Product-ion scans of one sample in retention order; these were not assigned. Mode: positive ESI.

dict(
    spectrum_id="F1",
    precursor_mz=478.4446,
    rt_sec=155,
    mz_values=np.array([88.1127,102.1239,337.2745,401.2435,418.2015,478.4471]),
    intensity_values=np.array([100,2,6,2,44,74])
)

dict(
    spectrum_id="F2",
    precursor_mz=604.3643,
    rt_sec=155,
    mz_values=np.array([74.0982,119.0856,217.1231,440.1777,531.2618,531.2839,604.3618]),
    intensity_values=np.array([26,14,4,8,5,10,100])
)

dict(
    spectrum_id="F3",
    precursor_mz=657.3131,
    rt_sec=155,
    mz_values=np.array([527.1833,528.1867,581.2416,582.2451,583.2475,584.2497,637.3043,638.3085,639.3118,640.3140]),
    intensity_values=np.array([4,6,10,7,11,32,23,22,5,100])
)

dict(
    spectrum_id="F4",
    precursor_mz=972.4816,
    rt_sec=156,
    mz_values=np.array([525.1791,581.2419,637.3037,638.3090,654.3313,655.3354,972.4788]),
    intensity_values=np.array([3,19,100,10,34,3,21])
)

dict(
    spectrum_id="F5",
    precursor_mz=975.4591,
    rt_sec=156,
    mz_values=np.array([581.2438,582.2443,637.3040,638.3078,654.3297,655.3353,659.2863,660.2893,966.9460,975.4567]),
    intensity_values=np.array([18,8,100,50,13,8,80,39,5,82])
)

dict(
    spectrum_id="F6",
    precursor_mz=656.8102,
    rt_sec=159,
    mz_values=np.array([525.1794,527.1849,581.2423,582.2430,583.2467,637.3049,639.3104,640.3168,654.3320,656.8105]),
    intensity_values=np.array([7,5,39,6,27,100,75,14,12,27])
)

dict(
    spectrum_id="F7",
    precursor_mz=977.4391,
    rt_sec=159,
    mz_values=np.array([659.2840,660.2828,977.4348]),
    intensity_values=np.array([100,6,67])
)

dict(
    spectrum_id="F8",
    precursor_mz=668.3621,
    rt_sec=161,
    mz_values=np.array([184.0724,525.1777,555.2598,581.2375,581.2578,608.3491,637.3097,651.3101,651.3337,659.2930]),
    intensity_values=np.array([13,20,10,30,36,42,100,42,42,14])
)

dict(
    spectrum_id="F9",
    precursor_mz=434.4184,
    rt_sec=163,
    mz_values=np.array([88.1142,120.0892,309.1689,347.1758,351.1643,351.2240,378.0895,417.1534,417.2239,434.4228]),
    intensity_values=np.array([100,10,9,9,7,11,13,10,11,95])
)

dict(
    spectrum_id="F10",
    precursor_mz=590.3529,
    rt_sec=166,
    mz_values=np.array([59.0635,60.0664,119.0863,133.0640,263.1294,397.2050,411.1762,531.2748,573.4396,588.4559]),
    intensity_values=np.array([100,9,23,5,9,10,5,80,6,3])
)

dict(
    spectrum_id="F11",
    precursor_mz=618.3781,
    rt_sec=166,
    mz_values=np.array([88.0771,88.1134,119.0858,531.2717,618.3770]),
    intensity_values=np.array([1,49,1,7,100])
)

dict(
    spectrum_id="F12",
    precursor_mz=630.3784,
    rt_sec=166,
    mz_values=np.array([100.1133,119.0858,133.0655,235.1477,263.1300,307.1208,397.2016,411.1771,531.2723,630.3784]),
    intensity_values=np.array([14,10,2,1,4,2,8,3,59,100])
)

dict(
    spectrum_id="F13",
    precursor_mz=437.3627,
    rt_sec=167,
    mz_values=np.array([83.0479,149.0291,209.1004,251.0474,256.9679,377.0325,419.3442,420.2684,437.3563]),
    intensity_values=np.array([3,4,3,4,13,1,6,9,100])
)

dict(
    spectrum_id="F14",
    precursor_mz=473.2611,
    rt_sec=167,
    mz_values=np.array([59.0634,146.1031,157.1005,172.1249,173.0966,273.1627,305.1910,306.1951,456.2749,473.2621]),
    intensity_values=np.array([31,7,6,6,6,8,10,27,5,100])
)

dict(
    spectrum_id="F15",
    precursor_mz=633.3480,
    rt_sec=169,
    mz_values=np.array([59.0631,101.1096,102.1297,103.0884,353.2010,532.2739,534.2825,571.1679,616.1771,633.3431]),
    intensity_values=np.array([11,3,17,11,4,3,4,5,8,100])
)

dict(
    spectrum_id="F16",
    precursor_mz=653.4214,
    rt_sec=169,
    mz_values=np.array([123.0929,219.1744,310.2883,524.2669,580.2396,580.3405,636.2882,636.4078,637.3070,653.4133]),
    intensity_values=np.array([9,100,14,12,14,36,33,24,13,50])
)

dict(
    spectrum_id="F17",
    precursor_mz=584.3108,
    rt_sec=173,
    mz_values=np.array([107.0503,131.0859,159.0803,175.0149,231.0789,253.1192,483.1911,539.2549,584.3112]),
    intensity_values=np.array([4,3,25,6,6,3,19,91,100])
)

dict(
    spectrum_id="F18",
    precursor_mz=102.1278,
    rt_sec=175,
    mz_values=np.array([58.0685,60.0483,60.0841,74.1001,102.1299]),
    intensity_values=np.array([3,53,24,2,100])
)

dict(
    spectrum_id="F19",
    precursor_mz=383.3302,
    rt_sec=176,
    mz_values=np.array([59.0634,59.0702,88.1123,133.0965,195.1120,300.1705,323.2281,325.2058,325.2784,383.3261]),
    intensity_values=np.array([7,4,5,2,2,3,6,3,4,100])
)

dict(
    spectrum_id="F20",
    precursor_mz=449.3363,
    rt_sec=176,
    mz_values=np.array([59.0637,84.0796,241.0530,366.1793,366.2157,403.3598,431.3465,449.3355]),
    intensity_values=np.array([100,4,13,8,57,17,9,81])
)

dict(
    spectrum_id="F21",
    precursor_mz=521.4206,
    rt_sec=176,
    mz_values=np.array([184.0746,223.1661,349.3061,391.3603,467.3969,468.3822,486.3870,503.3983,504.4103,521.4199]),
    intensity_values=np.array([10,6,11,17,9,16,18,13,15,100])
)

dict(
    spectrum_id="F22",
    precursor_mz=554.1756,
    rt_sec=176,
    mz_values=np.array([207.0293,223.0649,266.9985,281.0512,341.0195,355.0696,371.1013,420.1853,537.1506,554.1801]),
    intensity_values=np.array([11,29,27,29,9,85,100,13,12,35])
)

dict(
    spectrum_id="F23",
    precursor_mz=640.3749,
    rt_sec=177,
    mz_values=np.array([59.0633,279.2296,297.2531,543.0780,577.4716]),
    intensity_values=np.array([2,9,21,100,19])
)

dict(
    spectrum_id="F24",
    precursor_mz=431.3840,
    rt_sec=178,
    mz_values=np.array([131.0888,173.1319,173.1402,181.1543,211.1604,228.1991,244.1872,244.1987,413.3318,431.3826]),
    intensity_values=np.array([13,8,5,5,3,13,12,3,11,100])
)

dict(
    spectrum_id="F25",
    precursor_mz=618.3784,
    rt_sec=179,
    mz_values=np.array([88.0771,88.1132,119.0861,161.1325,435.1632,531.2717,573.3083,618.3782]),
    intensity_values=np.array([1,52,2,2,2,8,2,100])
)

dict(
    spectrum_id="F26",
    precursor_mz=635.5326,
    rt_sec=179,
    mz_values=np.array([59.0632,101.1101,102.1293,319.1886,337.2060,355.2141,532.2816,553.2640,575.3658,635.5350]),
    intensity_values=np.array([22,5,6,7,8,100,9,18,5,90])
)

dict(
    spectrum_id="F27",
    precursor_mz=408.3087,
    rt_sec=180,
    mz_values=np.array([149.0223,165.1141,221.1761,250.1779,266.1725,279.1585,362.3029,391.2810,406.3007,408.3078]),
    intensity_values=np.array([92,13,49,91,39,21,18,54,24,100])
)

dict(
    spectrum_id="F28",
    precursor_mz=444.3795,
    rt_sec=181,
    mz_values=np.array([59.0632,102.1323,185.1263,324.2226,381.3709,391.3617,399.2386,408.3867,409.3580,444.3768]),
    intensity_values=np.array([42,4,4,5,3,5,5,4,8,100])
)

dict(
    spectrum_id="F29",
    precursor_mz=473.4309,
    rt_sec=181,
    mz_values=np.array([59.0639,88.1137,145.1047,219.1765,306.2023,413.2632,413.2796,455.3294,473.4283]),
    intensity_values=np.array([30,91,3,4,10,25,4,2,100])
)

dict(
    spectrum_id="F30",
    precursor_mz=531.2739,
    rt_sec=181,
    mz_values=np.array([119.0861,133.0648,135.0827,235.1517,243.1041,263.1282,307.1199,397.2025,411.1830,531.2734]),
    intensity_values=np.array([56,10,2,4,2,9,5,9,7,100])
)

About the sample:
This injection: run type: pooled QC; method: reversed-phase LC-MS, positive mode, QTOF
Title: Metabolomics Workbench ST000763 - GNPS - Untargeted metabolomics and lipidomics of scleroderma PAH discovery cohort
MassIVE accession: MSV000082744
